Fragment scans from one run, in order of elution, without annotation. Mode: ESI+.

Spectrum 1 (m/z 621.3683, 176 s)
strong (>30%): 621.3678 133.0843 89.0580 162.0731 197.1556 413.9705 577.3500 141.0709 101.0567 187.9479
medium (5-30%): 133.1041 589.5081 189.1162 263.1497 277.1635 478.1531 179.1252 366.9420 404.0319 195.1204 233.1340 516.3013 486.8695 574.9924 427.2537 449.0282 456.3033 457.9865 569.3051 177.1088 215.1543 372.9530 422.0794 533.3248 557.9964 587.3187

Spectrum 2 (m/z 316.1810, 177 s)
strong (>30%): 89.0608 166.0880 177.1103 133.0905 293.1474 99.0403 232.1303 90.0634 131.0728 272.0767 241.1362 87.0440 109.1029 134.0875 122.0652 210.1221 307.6767 189.1025 219.1187 100.0857 132.0751 195.1259 282.0767 127.0352 261.1317 151.1014 88.1193 262.1380 111.0437 170.0632 285.0662 149.0568 314.1736 188.1005
medium (5-30%): 205.0463

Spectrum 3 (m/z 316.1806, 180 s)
strong (>30%): 89.0592 133.0856 166.0891
medium (5-30%): 122.0643 155.0704 87.0425 219.1245 99.0448 144.0770 293.1472 100.0499 307.1765 241.1340 111.0443 132.0784 316.1827 131.0699 287.1495 175.0992 199.0953 239.1515 117.0914 261.1331 197.1095 185.1159 117.0591 283.1752 163.0943 207.1182 167.0904 228.1258 90.0649 162.0908 177.1145 130.0574 133.8942

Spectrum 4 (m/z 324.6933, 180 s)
strong (>30%): 89.0607 177.1087 219.1239 105.0309 123.0432 133.0870 316.6850 303.0667 270.1192
medium (5-30%): 215.0201 144.0737 305.1514 197.1098 323.1376 319.0501 125.0595 221.1392 199.0620 90.0633 109.0614 317.1794 197.0160 137.0550 241.1396 124.0965 131.0682 265.0752 285.1703 323.0224 179.0031 285.0628 316.1780 219.0119 83.0202 143.1136 247.2468

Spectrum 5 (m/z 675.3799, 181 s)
strong (>30%): 675.3789
medium (5-30%): 155.0682 133.0872 673.3463 89.0612 127.0416 131.0721 195.1259 134.0924 287.1508 291.1130 499.2694 309.1898 474.3699 525.3045 107.0651 217.0393 632.3336 111.0419 112.9615 277.0906 652.3171 87.0403 125.0640 527.7840 407.4357 151.0965 442.9824 270.1487 177.1113 349.1911 415.2659 611.3309 217.1096 327.1922 360.9573

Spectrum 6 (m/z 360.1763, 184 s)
strong (>30%): 360.1753 89.0594
medium (5-30%): 99.0427 263.1482 219.1228 133.0853 261.1313 100.0529 177.1101 349.6823 144.0775 93.0594 287.1484 358.1744 131.0691 155.0960 133.0649 87.0402 200.1086 303.1497 241.1326 253.1268 175.0922 176.9885 217.1094 349.1896 230.1089 84.0523 109.0613 111.0440 124.0787 197.1091 302.9534 114.0671 206.0566 242.1373

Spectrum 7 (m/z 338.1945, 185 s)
strong (>30%): 329.1872 89.0593 144.0775 210.1179 133.0860 232.1263 155.0979 188.1008 329.6883 197.1088
medium (5-30%): 218.0977 90.0633 177.1072 221.1559 295.0100 219.1219 112.0483 195.1299 315.1550 299.0216 263.1461 107.9245 217.9010 279.0097 129.0576 85.0321 232.0241 239.1459 319.7016 234.0696

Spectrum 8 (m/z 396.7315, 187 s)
strong (>30%): 133.0849 388.2198 89.0590 377.2264 177.1105
medium (5-30%): 247.1304 145.0847 101.0567 99.0411 377.7268 382.2197 305.1562 216.1250 393.2111 349.1854 236.1425 258.1564 388.7222 291.1622 225.1218 258.1810 361.1858 283.1707 317.1589 188.1122 293.6823 334.8746 239.1367 269.1453 152.0976 282.1534 114.0629 333.0291 166.0993 181.1048 355.2137

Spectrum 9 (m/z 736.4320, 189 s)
strong (>30%): 736.4310 133.0862
medium (5-30%): 719.4034 177.1101 173.0779 199.0929 131.0717 111.0446 720.4077 506.9028 134.0897 719.5035 257.1374 265.2013 195.1202 265.1624 103.0347 720.4222 404.8871 175.0957 178.1127 261.1345 481.2572 508.3675 685.1810 139.0732 248.8748 88.0446 329.2124 721.4216 463.2590 113.0565 525.2973 305.1721 129.0503 132.9984

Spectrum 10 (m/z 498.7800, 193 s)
strong (>30%): 133.0854 89.0586 177.1122 491.2749 490.2672 480.2839 479.2750 491.7769 145.0847 287.1509
medium (5-30%): 111.0465 393.2066 490.7690 173.0784 195.1204 239.1509 371.2333 325.1819 371.1989 131.0699 81.0342 272.1563 481.2850 489.3088 480.7820 415.1965 327.2010 155.0684 467.2389 269.1429 305.1614 488.8042 87.0470 132.8439 389.1812 479.7696

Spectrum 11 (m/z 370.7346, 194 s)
strong (>30%): 133.0850 177.1122 89.0584 221.1415
medium (5-30%): 362.7331 199.1217 362.2352 166.0952 266.1668 100.0518 188.1057 241.1328 175.0930 155.0994 202.0989 369.1689 196.0988 230.1443 91.0793 294.7397 151.0963 351.2108 131.0681 323.1480 363.2266 84.9367 197.1051 228.0410 286.1679 102.0642 265.1766 318.1890 353.2143 189.1077 268.9635 360.7151

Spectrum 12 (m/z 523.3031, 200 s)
strong (>30%): 133.0862 89.0583 177.1104 272.1586 327.1979 287.1469 523.3071 195.1236 488.9024 490.2661
medium (5-30%): 91.0794 187.0304 283.1707 102.1046 221.1399 338.2118 95.0491 263.1572 277.1070 489.2508 239.1521 331.1778 489.7460 503.7257 520.7828 360.2021 517.3089 327.0267 461.2980 87.0421 151.0940 516.8342 521.2539 157.0845 250.1405 239.1153

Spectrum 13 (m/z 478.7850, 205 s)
strong (>30%): 263.1478 241.1383 133.0840 154.0925 210.1123 178.1207 315.6869 122.0673 254.1432 406.2243 455.8783 347.1357 219.1177 285.1516 329.6815 457.2418 111.0454 404.2354 89.0590 282.1666 471.2614 450.2207 239.1179 337.6999 461.1910 163.0946 220.1223 207.0551 297.1338 345.1052 375.1943 293.6759 373.2138 448.7582 459.0333 95.0491

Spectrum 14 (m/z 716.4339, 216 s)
strong (>30%): 707.9218 133.0859 177.1112 716.4260 89.0586 710.3945 117.0905 393.2051
medium (5-30%): 243.1147 708.9115 155.0700 415.2482 272.1519 611.3598 195.1202 283.1779 525.2863 573.2960 712.0344 131.0729 134.0161 331.1687 481.2639 265.1301 422.8717 300.2019 111.0405 428.1002 527.1854 221.1381 305.1478 375.2097 699.9094 708.4204 117.0526 137.0596

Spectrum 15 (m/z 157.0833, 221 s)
strong (>30%): 157.0843
medium (5-30%): 138.0178 98.0200 113.1009 104.8630

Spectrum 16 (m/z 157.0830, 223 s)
strong (>30%): 157.0839
medium (5-30%): 138.0363 137.0547 83.0835 138.0736 141.0870 109.0258 133.0349 105.0379
weak (<5%): 141.0233 135.0650 128.8469 76.0971

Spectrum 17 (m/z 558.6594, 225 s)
strong (>30%): 133.0845 89.0599 217.1005 177.1104 134.0864 503.3047
medium (5-30%): 413.2017 210.1243 99.0421 551.3516 554.9706 177.0900 482.2605 481.2587 504.9305 547.6420 321.1889 331.2280 553.2999 137.0578 519.0188 107.0505 365.1462 139.0754 157.0879 298.1711 373.2481 390.9008 522.3440 131.0720 222.1354 535.7968 536.3215 525.2860 267.1797 423.1536

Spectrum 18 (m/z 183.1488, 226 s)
strong (>30%): 156.1384 183.1514 159.9692
medium (5-30%): 151.0697 95.0458 172.0811 97.9712 131.9871 113.9653 125.9906 141.9613 160.9691 125.0595 125.9638 178.1581

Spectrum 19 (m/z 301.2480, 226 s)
strong (>30%): 198.1847 189.1288
medium (5-30%): 301.2474 199.1908 240.0724 131.0273 141.1240 97.1031 168.0265 213.0454 259.1980 157.0818 178.9497 258.2483 190.1319 249.1229 125.0729 239.2045 234.0091
weak (<5%): 119.0898 198.9771 197.9101

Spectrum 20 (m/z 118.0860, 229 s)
strong (>30%): 118.0855

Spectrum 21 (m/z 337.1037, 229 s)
strong (>30%): 337.1030 85.1035 323.8632 268.1718 319.2815 328.9850 321.2531 157.0854 273.1858 335.2200 277.2159 290.7498 311.2097 152.0950 306.1869 257.1532 222.8353 223.0965
medium (5-30%): 121.0283 331.2209

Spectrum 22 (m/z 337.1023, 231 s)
strong (>30%): 191.0539 307.2350 219.0500 157.0843 151.1013 280.9491 254.0513 332.1588 163.0438
medium (5-30%): 156.1824 227.8430

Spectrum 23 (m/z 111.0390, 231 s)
strong (>30%): 99.0143 87.0024 96.0111 100.0379 88.0241 97.0129 89.0174 102.0362 111.0426
medium (5-30%): 97.9924

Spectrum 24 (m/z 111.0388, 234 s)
strong (>30%): 99.0109 88.0243 101.0528 106.0330

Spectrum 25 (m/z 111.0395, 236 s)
strong (>30%): 96.0078 99.0119 97.0287 88.0244
medium (5-30%): 77.9960 87.0014 100.0361

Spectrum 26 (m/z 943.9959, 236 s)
strong (>30%): 814.0416 466.8018 918.8173 687.9138 315.1226 780.9310 867.7467 549.0355 133.0859 582.0269 497.9471 642.0814 491.9762 575.2362 835.0604 568.9263 791.2035 926.7950 384.8605 125.0352 448.0982 647.1136 489.0439 701.3989 249.1483 729.0231 513.0590 567.2963 802.9734 469.0424 660.1147 469.8565 495.9838 927.1885 614.9252 680.0507

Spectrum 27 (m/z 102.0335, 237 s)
strong (>30%): 88.0234 97.0322 79.0186 89.0194 84.9571

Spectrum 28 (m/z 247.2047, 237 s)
strong (>30%): 247.2074 173.1311 159.1105 147.9994 205.1258 186.1318 148.1179
medium (5-30%): 205.0607 169.0900 137.0924 229.0272 229.1987 145.1041 131.9735 131.0843 131.9895 230.2141 218.2331

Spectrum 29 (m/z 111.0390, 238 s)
strong (>30%): 88.0235 87.0036 77.9994 99.0151 90.0087 96.0091 102.0324
medium (5-30%): 97.0267
weak (<5%): 96.9758

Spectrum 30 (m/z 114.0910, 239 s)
strong (>30%): 114.0914
medium (5-30%): 81.5147

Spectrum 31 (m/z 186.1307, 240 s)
strong (>30%): 163.1152 186.1329 143.9998 145.1075
medium (5-30%): 163.1405 170.0504 181.0863 182.1204 85.1000 164.0635 168.8082 164.1131 123.0534 175.0617 181.1260 109.1051 181.1505 109.0635
weak (<5%): 152.9595

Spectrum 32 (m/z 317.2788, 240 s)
strong (>30%): 317.2785 212.1992
medium (5-30%): 199.1833 191.0816 256.2650 127.1111 175.1143 259.2076 275.1581 189.7757 229.0331 168.9917 275.8775 223.1266 213.2051 290.0558 315.1788 157.1082 301.2641
weak (<5%): 141.9247 274.7197 150.0598

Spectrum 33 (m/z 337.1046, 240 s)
strong (>30%): 337.1021 157.0782 327.7428
medium (5-30%): 255.0539 315.0730 133.0881 331.2142 281.0461 105.0301 299.1045 301.1606 202.8744 214.0245 308.1386 277.1337 319.2898 226.0254 197.8682 275.1482 197.1976
weak (<5%): 241.9613

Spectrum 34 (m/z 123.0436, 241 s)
strong (>30%): 123.0443 88.0207 102.0324 106.0411 97.0265 91.0248 79.0167 100.0313
medium (5-30%): 109.0366 100.0480

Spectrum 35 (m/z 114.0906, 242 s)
strong (>30%): 114.0914
medium (5-30%): 92.4659

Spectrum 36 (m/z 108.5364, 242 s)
strong (>30%): 98.5127
medium (5-30%): 97.5110 98.0122 87.0032 88.5080 96.0052

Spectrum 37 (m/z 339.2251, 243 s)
strong (>30%): 339.2243
medium (5-30%): 337.0978 198.1871 257.2430 83.0221 292.9477 281.2175 319.2188 227.1356 271.1693 282.2305 291.1199 293.1723 304.0760 311.1436 299.2145
weak (<5%): 337.1417

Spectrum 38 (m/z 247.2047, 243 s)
strong (>30%): 247.2044 191.1503
medium (5-30%): 173.1329 166.1198 121.1029 123.0799 95.0841 187.1067 226.0493 177.1300 205.1306 203.1804 229.1861 235.0321 229.0241 206.1325 187.0089 159.1155 215.1690 135.0793 141.0875 189.1647 192.0557
weak (<5%): 81.0683

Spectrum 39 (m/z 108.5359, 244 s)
strong (>30%): 98.5119 99.5297 97.5169
medium (5-30%): 90.9467 89.5059

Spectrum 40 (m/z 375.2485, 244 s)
strong (>30%): 198.1857 256.1900 242.2129 375.2515 157.1032 199.1891 341.2352
medium (5-30%): 207.1385 299.2387 95.0822 149.0582 274.1534 263.9245 255.0889 258.2005 195.1289 263.9730 219.1033 257.1915 335.1516 137.9784 343.0076 157.0833 156.1205

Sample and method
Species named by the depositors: Homo sapiens
Acquired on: maXis
Method: UPLC-Q-TOF maXis positive mode
Material: personal beauty product
Study: Personal Beauty products used during T0 and T7-T9
